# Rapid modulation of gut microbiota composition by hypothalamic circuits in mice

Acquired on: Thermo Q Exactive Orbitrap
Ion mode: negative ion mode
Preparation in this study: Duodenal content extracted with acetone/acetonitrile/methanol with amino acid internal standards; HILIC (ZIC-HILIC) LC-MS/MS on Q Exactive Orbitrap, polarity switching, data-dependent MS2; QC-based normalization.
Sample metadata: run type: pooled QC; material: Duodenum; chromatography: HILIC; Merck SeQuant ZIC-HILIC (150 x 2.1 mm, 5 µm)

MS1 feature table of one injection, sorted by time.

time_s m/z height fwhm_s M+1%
730 84.0097 4.3e4 55 -
730 475.1615 3.0e4 26 -
730 400.1834 2.4e4 19 -
733 68.9958 4.3e5 64 -
733 361.1730 2.0e5 13 -
733 347.1575 1.5e5 16 -
733 566.2767 1.3e5 13 -
733 135.9722 7.8e4 91 -
733 333.0596 7.6e4 16 -
733 158.9921 5.0e4 78 -
733 140.0366 4.2e4 46 -
733 121.0056 4.1e4 62 -
733 185.0132 3.6e4 23 -
736 216.0994 4.6e5 13 -
736 218.9641 2.9e5 33 -
736 172.9587 2.1e5 33 -
736 229.0122 1.2e5 19 -
736 418.1943 6.2e4 29 -
736 539.1368 6.1e4 23 -
736 286.9508 4.0e4 26 -
736 142.9987 2.5e4 33 -
740 202.0841 5.7e5 10 -
740 140.9873 5.1e5 88 -
740 116.9086 3.4e4 20 -
740 516.1881 3.2e4 13 -
743 317.1467 5.4e5 16 -
743 247.0936 3.6e5 13 -
743 128.9609 3.0e5 94 -
743 435.1189 2.2e5 20 -
743 242.0521 2.0e5 13 -
743 215.0333 1.4e5 10 -
743 347.0400 1.0e5 13 -
743 197.9639 5.3e4 52 -
743 119.9482 5.2e4 23 -
743 141.9868 3.8e4 42 -
743 273.1202 3.5e4 13 -
746 146.9672 9.2e5 29 -
746 235.9539 3.2e5 26 -
746 230.0341 2.5e5 13 -
746 203.0681 2.1e5 29 -
746 142.9828 1.8e5 33 -
746 208.9351 1.7e5 29 -
746 210.9322 6.0e4 29 -
746 264.9343 4.8e4 23 -
746 107.9951 4.0e4 19 -
746 236.9533 3.6e4 26 -
746 187.0089 3.5e4 23 -
746 173.9584 3.3e4 16 -
746 129.0320 3.2e4 13 -
746 191.0105 3.0e4 42 -
749 238.0684 2.6e5 13 -
749 243.0599 9.9e4 10 -
749 217.9923 7.6e4 39 -
749 391.1842 6.0e4 20 -
749 271.0052 5.0e4 23 -
749 62.9854 2.8e4 23 -
753 549.1660 5.0e5 16 -
753 300.0489 4.0e5 13 -
753 86.0001 3.3e5 97 -
753 331.1261 1.5e5 13 -
753 404.1785 1.3e5 13 -
753 144.9246 9.0e4 62 -
753 386.1686 6.3e4 13 -
753 229.0125 5.6e4 29 -
753 617.1557 4.8e4 23 -
753 235.9264 4.8e4 58 -
753 244.9855 4.3e4 91 -
753 168.9822 4.3e4 65 -
753 144.0314 2.9e4 36 -
753 122.9768 2.7e4 33 -
753 115.9221 2.3e4 16 -
756 242.0761 6.8e5 13 -
756 90.9809 3.6e5 20 -
756 233.0782 2.1e5 16 -
756 203.9372 5.8e4 78 -
756 84.9437 3.9e4 71 -
756 388.1842 3.7e4 29 -
759 220.9624 3.0e4 81 -
759 73.0297 2.6e4 36 -
762 68.9958 4.1e5 29 -
762 303.1310 1.2e5 26 -
762 496.3251 5.9e4 20 -
766 282.0359 8.2e5 13 -
766 246.1096 4.9e5 13 -
766 451.2675 3.1e5 13 -
766 133.0100 2.3e5 20 -
766 78.9583 2.2e5 13 -
766 350.0236 9.2e4 13 -
766 317.0102 5.0e4 29 -
769 232.0941 7.1e5 13 -
769 276.1200 2.2e5 16 -
769 312.0254 1.7e5 10 -
769 263.0243 1.7e5 10 -
769 182.9809 1.1e5 94 -
769 228.9826 8.0e4 71 -
769 183.0003 5.0e4 16 -
769 124.9562 3.7e4 68 -
769 166.0155 3.4e4 16 -
769 138.0321 3.2e4 36 -
772 274.1042 3.4e5 13 -
772 179.0571 2.9e5 19 -
772 71.0139 2.4e5 39 -
772 336.5955 2.2e5 13 -
772 232.9316 2.2e5 58 -
772 187.9426 2.1e5 65 -
772 566.1578 2.0e5 13 -
772 243.0180 1.7e5 13 -
772 229.9375 1.0e5 55 -
772 249.9423 8.5e4 36 -
772 229.0051 7.9e4 65 -
775 142.9762 7.4e5 22 -
775 175.0733 7.1e5 13 -
775 115.0050 6.9e5 58 -
775 132.8691 5.8e5 39 -
775 164.9580 5.3e5 32 -
775 194.9472 3.4e5 22 -
775 91.0271 3.4e5 32 -
775 165.0414 2.5e5 84 -
775 133.0106 2.2e5 45 -
775 133.0208 2.0e5 42 -
775 159.9663 1.9e5 29 -
775 216.9288 1.7e5 26 -
775 133.0200 1.3e5 45 -
775 174.9478 1.1e5 32 -
775 295.6091 1.1e5 13 -
775 334.1257 9.6e4 16 -
775 260.0885 7.4e4 13 -
775 180.9320 5.2e4 26 -
775 267.9528 4.8e4 52 -
775 292.9232 4.4e4 16 -
775 140.9816 3.6e4 29 -
775 156.0063 3.5e4 78 -
775 144.0314 3.5e4 29 -
779 134.8663 3.4e5 36 -
779 301.1305 2.5e5 13 -
779 66.0098 1.3e5 97 -
779 191.0206 7.1e4 49 -
779 259.0221 6.5e4 23 -
779 88.9886 5.1e4 29 -
779 138.8613 3.2e4 23 -
779 249.9351 2.8e4 26 -
782 216.0994 7.8e5 10 -
782 131.0474 6.9e5 13 -
782 175.0257 2.9e5 36 -
782 248.9221 1.7e5 36 -
782 181.9481 8.8e4 29 -
782 78.9594 8.5e4 36 -
782 333.1417 7.3e4 23 -
782 233.9303 5.7e4 55 -
782 124.0164 4.0e4 23 -
782 133.0566 4.0e4 84 -
782 314.9053 3.8e4 19 -
782 133.0240 3.5e4 19 -
782 208.0547 3.4e4 29 -
785 233.0782 4.0e5 16 -
785 276.1199 3.9e5 13 -
785 232.9445 1.4e5 29 -
785 254.0154 1.0e5 32 -
785 130.9586 9.7e4 32 -
785 413.1790 8.8e4 13 -
785 154.9294 6.8e4 26 -
785 90.9852 5.7e4 26 -
785 125.9302 3.4e4 32 -
785 82.9547 3.3e4 19 -
785 196.8951 3.2e4 26 -
788 178.9782 1.9e5 88 -
788 116.9299 1.7e5 39 -
788 363.1522 1.2e5 13 -
788 437.2518 1.0e5 16 -
788 159.9730 8.2e4 45 -
788 119.9482 5.6e4 16 -
788 233.9360 5.3e4 62 -
788 254.9265 4.5e4 23 -
788 139.0049 4.3e4 84 -
788 107.9951 3.8e4 26 -
788 258.9154 3.5e4 19 -
788 273.9418 3.3e4 19 -
788 237.9501 2.4e4 16 -
791 268.0784 2.0e5 10 -
791 136.8643 1.5e5 45 -
791 514.2837 1.0e5 26 -
791 229.0056 7.0e4 52 -
791 418.1944 5.4e4 13 -
791 210.9696 4.6e4 71 -
791 63.9926 4.5e4 78 -
791 434.1886 4.0e4 16 -
791 144.0677 3.8e4 81 -
791 174.9569 3.6e4 29 -
791 238.0206 3.5e4 23 -
791 186.9347 3.2e4 59 -
791 62.9854 3.2e4 29 -
795 146.9671 7.2e5 23 -
795 246.1095 6.2e5 13 -
795 68.9958 4.6e5 32 -
795 202.0841 2.4e5 16 -
795 321.0875 1.3e5 16 -
795 91.0162 1.1e5 36 -
795 157.9773 9.5e4 32 -
795 229.0058 8.0e4 29 -
795 112.9907 5.8e4 32 -
